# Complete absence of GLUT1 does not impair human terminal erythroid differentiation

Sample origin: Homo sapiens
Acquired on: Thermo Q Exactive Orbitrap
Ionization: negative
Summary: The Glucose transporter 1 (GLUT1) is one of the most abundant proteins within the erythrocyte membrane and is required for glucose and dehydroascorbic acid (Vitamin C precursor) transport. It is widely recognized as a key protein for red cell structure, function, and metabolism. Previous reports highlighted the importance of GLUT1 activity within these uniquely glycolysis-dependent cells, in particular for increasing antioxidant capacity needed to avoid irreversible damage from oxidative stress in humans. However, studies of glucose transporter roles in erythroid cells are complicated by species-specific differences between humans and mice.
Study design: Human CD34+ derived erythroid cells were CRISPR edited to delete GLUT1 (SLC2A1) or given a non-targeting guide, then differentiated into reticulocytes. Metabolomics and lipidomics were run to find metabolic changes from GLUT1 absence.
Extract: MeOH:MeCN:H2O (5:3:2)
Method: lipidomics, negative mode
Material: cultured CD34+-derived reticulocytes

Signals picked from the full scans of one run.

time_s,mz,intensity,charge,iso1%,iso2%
122,181.086,1.2e4,-,-,-
122,199.850,1.1e4,-,-,-
122,223.109,1.1e4,-,-,-
122,255.219,1.0e4,-,-,-
122,216.992,8.5e3,-,-,-
122,512.235,2.5e4,-,-,-
122,481.257,1.3e4,-,-,-
123,272.231,7.6e4,-,-,-
123,551.302,4.4e4,-,-,-
123,285.207,2.6e4,-,-,-
123,373.045,2.0e4,-,-,-
123,623.165,1.7e4,-,-,-
123,291.200,7.5e4,1,15,-
123,544.304,3.3e4,-,-,-
123,1158.169,1.3e4,-,-,-
124,392.148,3.6e4,-,-,-
124,408.143,3.5e4,-,-,-
124,180.923,3.2e4,-,-,-
124,364.226,2.8e4,-,-,-
124,183.057,2.7e4,-,-,-
124,527.338,2.6e4,-,-,-
124,632.173,2.2e4,-,-,-
124,239.165,1.1e4,-,-,-
124,136.039,8.7e3,-,-,-
124,619.289,1.4e5,1,35,-
124,533.292,5.3e4,-,-,-
124,445.311,3.3e4,-,-,-
124,429.301,3.3e4,-,-,-
124,556.277,3.0e4,-,-,-
124,493.297,2.7e4,-,-,-
124,299.223,2.5e4,-,-,-
124,719.402,1.8e4,-,-,-
124,407.265,1.8e4,-,-,-
124,167.070,1.4e4,-,-,-
125,595.289,2.6e4,-,-,-
125,705.423,2.5e4,-,-,-
125,206.093,1.1e4,-,-,-
125,591.318,1.1e4,-,-,-
125,306.077,9.1e4,-,-,-
125,674.184,7.2e4,1,46,-
125,374.328,4.4e4,-,-,-
125,929.580,4.3e4,1,55,-
125,368.111,3.2e4,-,-,-
125,703.407,2.4e4,-,-,-
125,375.291,2.2e4,-,-,-
125,148.050,1.4e4,-,-,-
125,166.040,9.8e3,-,-,-
125,657.401,5.4e4,1,50,-
125,352.116,4.9e4,-,-,-
125,295.155,3.9e4,-,-,-
125,337.185,3.8e4,-,-,-
125,475.262,3.5e4,-,-,-
125,321.244,2.5e4,-,-,-
125,467.338,2.1e4,-,-,-
125,548.263,2.1e4,-,-,-
125,690.179,1.3e4,-,-,-
125,235.170,1.3e4,-,-,-
125,135.894,1.2e4,-,-,-
125,191.082,1.0e4,-,-,-
125,188.082,1.0e4,-,-,-
126,323.190,1.3e5,1,19,-
126,585.344,1.2e5,1,34,-
126,555.273,1.0e5,-,-,-
126,761.391,8.3e4,1,40,-
126,281.173,7.2e4,-,-,-
126,611.037,7.1e4,-,-,-
126,611.396,2.8e4,-,-,-
126,174.933,2.1e4,-,-,-
126,923.446,1.9e4,-,-,-
126,216.853,1.3e4,-,-,-
126,253.144,1.1e4,-,-,-
126,365.233,1.4e5,1,24,-
126,498.263,8.4e4,1,24,-
126,329.161,6.7e4,-,-,-
126,273.135,5.4e4,-,-,-
126,220.146,4.1e4,-,-,-
126,211.170,3.5e4,-,-,-
126,192.981,9.9e3,-,-,-
127,567.297,1.1e5,1,40,-
127,555.333,9.7e4,1,31,-
127,526.315,5.9e4,-,-,-
127,589.339,4.2e4,-,-,-
127,940.575,4.0e4,1,46,-
127,570.322,2.6e4,-,-,-
127,652.334,2.4e4,-,-,-
127,222.952,1.3e4,-,-,-
127,283.228,7.5e4,1,22,-
127,694.358,3.6e4,-,-,-
127,219.113,1.2e4,-,-,-
128,561.251,1.6e5,1,35,-
128,690.215,5.8e4,1,46,-
128,341.270,3.1e4,-,-,-
128,197.118,1.8e4,-,-,-
128,214.144,1.4e4,-,-,-
128,209.154,1.2e4,-,-,-
128,328.080,1.2e4,-,-,-
128,367.216,9.2e4,1,26,-
128,655.386,4.8e4,1,41,-
128,718.382,4.4e4,-,-,-
128,525.323,2.8e4,-,-,-
128,631.349,2.6e4,-,-,-
128,457.235,1.7e4,-,-,-
128,367.285,1.5e4,-,-,-
128,243.124,1.5e4,-,-,-
128,249.892,1.5e4,-,-,-
128,152.910,1.5e4,-,-,-
129,217.878,1.6e5,-,-,-
129,407.187,9.4e4,1,24,-
129,410.162,8.2e4,-,-,-
129,219.875,6.1e4,-,-,-
129,147.789,6.1e4,-,-,-
129,173.881,3.6e4,-,-,-
129,183.011,3.4e4,-,-,-
129,197.906,2.6e4,-,-,-
129,521.312,2.5e4,-,-,-
129,904.556,2.4e4,1,54,-
129,424.247,2.2e4,-,-,-
129,325.796,2.2e4,-,-,-
129,383.280,1.5e4,-,-,-
129,168.835,1.5e4,-,-,-
129,679.287,1.4e4,-,-,-
129,248.174,1.2e4,-,-,-
129,303.233,9.8e3,-,-,-
129,411.242,7.1e4,-,-,-
129,312.085,4.2e4,-,-,-
129,455.268,4.2e4,-,-,-
129,388.158,3.4e4,-,-,-
129,570.284,2.9e4,-,-,-
129,645.328,2.8e4,-,-,-
129,416.375,2.6e4,-,-,-
129,380.258,2.2e4,-,-,-
129,543.319,2.0e4,-,-,-
129,571.327,1.9e4,-,-,-
129,803.072,1.4e4,-,-,-
129,216.853,1.2e4,-,-,-
129,817.159,9.8e3,-,-,-
130,608.357,6.9e4,1,30,-
130,455.338,3.5e4,-,-,-
130,908.586,1.3e4,-,-,-
130,1159.168,1.3e4,-,-,-
130,620.344,1.1e5,1,32,-
130,678.350,1.1e5,1,36,-
130,237.113,6.6e4,-,-,-
130,305.216,5.0e4,-,-,-
130,621.305,5.0e4,-,-,-
130,552.295,2.7e4,-,-,-
130,775.337,2.5e4,-,-,-
130,261.150,2.5e4,-,-,-
130,145.049,1.4e4,-,-,-
130,1115.213,1.3e4,-,-,-
130,175.962,1.2e4,-,-,-
130,177.091,1.1e4,-,-,-
131,571.289,9.8e4,-,-,-
131,249.186,9.1e4,-,-,-
131,664.066,5.8e4,1,40,-
131,653.370,4.3e4,-,-,-
131,368.148,2.2e4,-,-,-
131,613.340,2.1e4,-,-,-
131,376.307,1.8e4,-,-,-
131,244.155,1.1e4,-,-,-
131,162.019,1.1e4,-,-,-
131,549.344,8.1e4,1,29,-
131,431.316,4.7e4,-,-,-
131,593.027,3.8e4,-,-,-
131,809.391,2.9e4,-,-,-
131,496.268,2.5e4,-,-,-
131,408.252,1.9e4,-,-,-
131,340.096,1.7e4,-,-,-
131,384.143,1.6e4,-,-,-
131,152.082,1.2e4,-,-,-
131,479.302,6.0e4,-,-,-
131,625.375,3.6e4,1,44,-
131,573.344,2.7e4,-,-,-
131,636.339,2.2e4,-,-,-
131,269.140,1.7e4,-,-,-
131,893.157,1.4e4,-,-,-
132,566.310,8.4e4,-,-,-
132,613.033,5.0e4,-,-,-
132,624.316,4.5e4,-,-,-
132,552.331,3.8e4,1,35,-
132,463.219,2.1e4,-,-,-
132,153.091,1.4e4,-,-,-
132,422.327,1.1e4,-,-,-
133,450.263,1.5e5,1,23,-
133,615.296,5.6e4,1,39,-
133,460.245,4.7e4,-,-,-
133,941.457,4.0e4,-,-,-
133,572.299,3.3e4,-,-,-
133,220.146,3.0e4,-,-,-
133,732.398,2.8e4,-,-,-
133,482.349,2.5e4,-,-,-
133,771.433,2.3e4,-,-,-
133,135.894,1.2e4,-,-,-
133,553.317,9.4e4,1,37,-
133,585.344,3.6e4,-,-,-
133,276.161,2.8e4,-,-,-
133,202.029,2.2e4,-,-,-
133,604.353,2.0e4,-,-,-
133,441.237,1.3e4,-,-,-
133,495.181,1.3e4,-,-,-
133,1177.178,1.3e4,-,-,-
133,347.259,1.2e4,-,-,-
134,225.186,1.5e5,1,14,-
134,597.305,9.4e4,1,33,-
134,166.039,5.1e4,-,-,-
134,713.353,4.5e4,-,-,-
134,483.273,4.1e4,-,-,-
134,150.008,2.3e4,-,-,-
134,341.161,2.1e4,-,-,-
134,151.005,1.9e4,-,-,-
134,196.097,1.2e4,-,-,-
134,139.006,1.1e4,-,-,-
134,683.323,6.2e4,1,32,-
134,522.283,4.7e4,-,-,-
134,234.150,4.2e4,-,-,-
134,373.045,4.2e4,-,-,-
134,323.259,1.7e4,-,-,-
134,243.196,1.3e4,-,-,-
134,187.009,1.2e4,-,-,-
135,485.069,1.1e5,-,-,-
135,525.281,1.0e5,-,-,-
135,275.202,7.5e4,-,-,-
135,291.197,7.4e4,-,-,-
135,619.349,5.0e4,-,-,-
135,727.407,3.7e4,-,-,-
135,235.969,2.1e4,-,-,-
135,626.346,1.8e4,-,-,-
135,750.408,1.5e4,-,-,-
135,509.327,5.6e4,-,-,-
135,313.275,3.9e4,-,-,-
135,481.296,3.3e4,-,-,-
135,647.320,2.4e4,-,-,-
135,592.326,2.2e4,-,-,-
135,439.379,1.4e4,-,-,-
135,313.166,1.2e4,-,-,-
136,603.352,1.1e5,-,-,-
136,768.448,7.1e4,1,38,-
136,582.281,5.6e4,1,30,-
136,303.233,4.6e4,-,-,-
136,630.342,3.4e4,-,-,-
136,528.309,2.8e4,-,-,-
136,183.011,1.9e4,-,-,-
136,425.258,1.6e5,1,19,-
136,429.286,6.9e4,1,21,-
136,285.244,6.2e4,-,-,-
136,421.203,5.6e4,-,-,-
136,409.236,5.0e4,-,-,-
136,424.178,4.9e4,-,-,-
136,513.309,4.8e4,-,-,-
136,136.056,4.0e4,-,-,-
136,557.334,3.1e4,-,-,-
136,355.286,2.6e4,-,-,-
136,652.348,2.4e4,-,-,-
136,267.233,2.2e4,-,-,-
136,627.391,1.9e4,-,-,-
136,380.148,1.9e4,-,-,-
136,875.146,1.8e4,-,-,-
136,227.989,1.5e4,-,-,-
136,165.836,1.2e4,-,-,-
136,504.309,1.1e5,-,-,-
136,653.302,1.0e5,1,36,-
136,469.284,7.4e4,-,-,-
136,606.342,4.6e4,-,-,-
136,526.284,2.3e4,-,-,-
136,925.462,2.1e4,-,-,-
136,511.294,2.0e4,-,-,-
136,195.855,1.6e4,-,-,-
136,1116.214,1.4e4,-,-,-
136,231.143,1.2e4,-,-,-
136,144.044,1.2e4,-,-,-
136,224.032,1.1e4,-,-,-
137,587.359,1.0e5,1,33,-
137,766.403,1.0e5,1,49,-
137,703.407,8.7e4,1,40,-
137,650.355,4.1e4,-,-,-
137,594.342,4.0e4,-,-,-
137,445.296,3.0e4,-,-,-
137,265.181,2.8e4,-,-,-
137,465.322,2.7e4,-,-,-
137,863.389,1.8e4,-,-,-
137,340.116,1.6e4,-,-,-
137,396.249,1.4e4,-,-,-
137,572.336,2.6e4,-,-,-
137,609.058,2.4e4,-,-,-
137,431.317,2.2e4,-,-,-
137,197.852,1.8e4,-,-,-
138,321.220,5.6e4,-,-,-
138,417.211,4.4e4,-,-,-
138,660.338,4.0e4,-,-,-
138,650.404,3.4e4,-,-,-
138,571.349,2.5e4,-,-,-
138,553.318,2.4e4,-,-,-
138,201.858,1.9e4,-,-,-
138,691.407,1.8e4,-,-,-
138,367.231,1.5e4,-,-,-
138,476.278,1.6e5,1,28,-
138,568.982,7.3e4,-,-,-
138,629.003,4.6e4,-,-,-
138,266.103,3.3e4,-,-,-
138,404.257,2.9e4,-,-,-
138,225.926,1.8e4,-,-,-
138,571.328,1.4e4,-,-,-
139,1093.614,1.4e5,1,56,22
139,339.290,9.5e4,1,25,-
139,458.349,6.7e4,-,-,-
139,666.363,6.6e4,-,-,-
139,763.428,4.8e4,1,49,-
139,524.336,4.7e4,-,-,-
139,255.228,2.9e4,-,-,-
139,435.251,2.4e4,-,-,-
139,726.422,2.1e4,-,-,-
139,174.954,1.6e4,-,-,-
139,283.192,1.6e4,-,-,-
139,255.219,1.5e4,-,-,-
139,299.044,1.5e4,-,-,-
139,298.047,1.4e4,-,-,-
139,815.179,1.3e4,-,-,-
140,347.259,1.5e5,-,-,-
140,629.369,6.4e4,-,-,-
140,555.332,5.5e4,-,-,-
140,743.380,4.7e4,-,-,-
140,621.340,3.5e4,-,-,-
140,628.362,2.9e4,-,-,-
140,525.341,2.9e4,-,-,-
140,734.389,2.8e4,-,-,-
140,536.308,2.3e4,-,-,-
140,202.029,2.0e4,-,-,-
140,876.146,2.0e4,-,-,-
140,1159.169,1.7e4,-,-,-
140,631.347,1.6e4,-,-,-
140,215.165,1.5e4,-,-,-
140,745.139,1.3e4,-,-,-
140,150.001,1.3e4,-,-,-
140,351.221,1.2e5,-,-,-
140,1279.998,3.6e4,-,-,-
140,537.323,3.6e4,-,-,-
140,720.445,2.9e4,-,-,-
140,1028.156,1.6e4,-,-,-
140,224.140,1.5e4,-,-,-
140,747.433,1.1e5,1,57,-
140,221.154,8.2e4,-,-,-
140,696.375,5.9e4,1,35,-
140,740.436,4.7e4,-,-,-
140,708.410,3.6e4,-,-,-
140,386.328,3.4e4,-,-,-
140,682.356,2.7e4,-,-,-
140,411.239,2.5e4,-,-,-
140,353.306,2.1e4,-,-,-
140,224.129,1.3e4,-,-,-
141,535.304,5.3e4,-,-,-
141,447.312,2.4e4,-,-,-
141,726.384,2.2e4,-,-,-
141,457.365,1.1e5,1,29,-
141,724.403,2.4e4,-,-,-
141,510.331,2.4e4,-,-,-
141,402.359,1.8e4,-,-,-
142,523.343,3.4e4,-,-,-
142,661.346,3.0e4,-,-,-
142,613.339,2.3e4,-,-,-
142,237.113,2.2e4,-,-,-
142,569.349,2.1e4,-,-,-
142,785.410,1.9e4,-,-,-
142,540.330,1.1e5,-,-,-
142,710.389,9.4e4,1,36,-
142,353.216,8.6e4,-,-,-
142,251.202,8.5e4,-,-,-
142,678.363,6.8e4,1,38,-
142,691.407,6.1e4,1,49,-
142,729.422,5.6e4,1,57,-
142,484.364,5.4e4,-,-,-
142,754.401,4.4e4,-,-,-
142,871.527,3.9e4,-,-,-
142,571.350,3.2e4,-,-,-
142,219.175,2.2e4,-,-,-
142,243.124,1.6e4,-,-,-
143,301.166,1.5e5,-,-,-
143,557.321,1.4e5,1,34,-
143,520.386,1.0e5,1,34,-
143,439.273,1.0e5,-,-,-
143,736.442,7.8e4,1,42,-
143,732.397,7.2e4,-,-,-
143,483.300,6.9e4,-,-,-
143,638.368,6.9e4,1,31,-
143,530.302,6.6e4,-,-,-
143,622.372,5.6e4,-,-,-
143,527.325,3.9e4,-,-,-
143,513.307,3.6e4,-,-,-
143,731.309,3.3e4,-,-,-
143,606.341,3.0e4,-,-,-
143,409.236,2.8e4,-,-,-
143,532.300,2.0e4,-,-,-
143,241.144,2.0e4,-,-,-
143,173.045,1.4e4,-,-,-
143,652.383,1.4e5,1,30,-
143,729.384,1.3e5,-,-,-
143,711.447,1.2e5,1,55,-
143,847.395,7.4e4,1,68,-
143,803.438,4.9e4,-,-,-
143,369.301,4.2e4,-,-,-
143,626.331,3.3e4,-,-,-
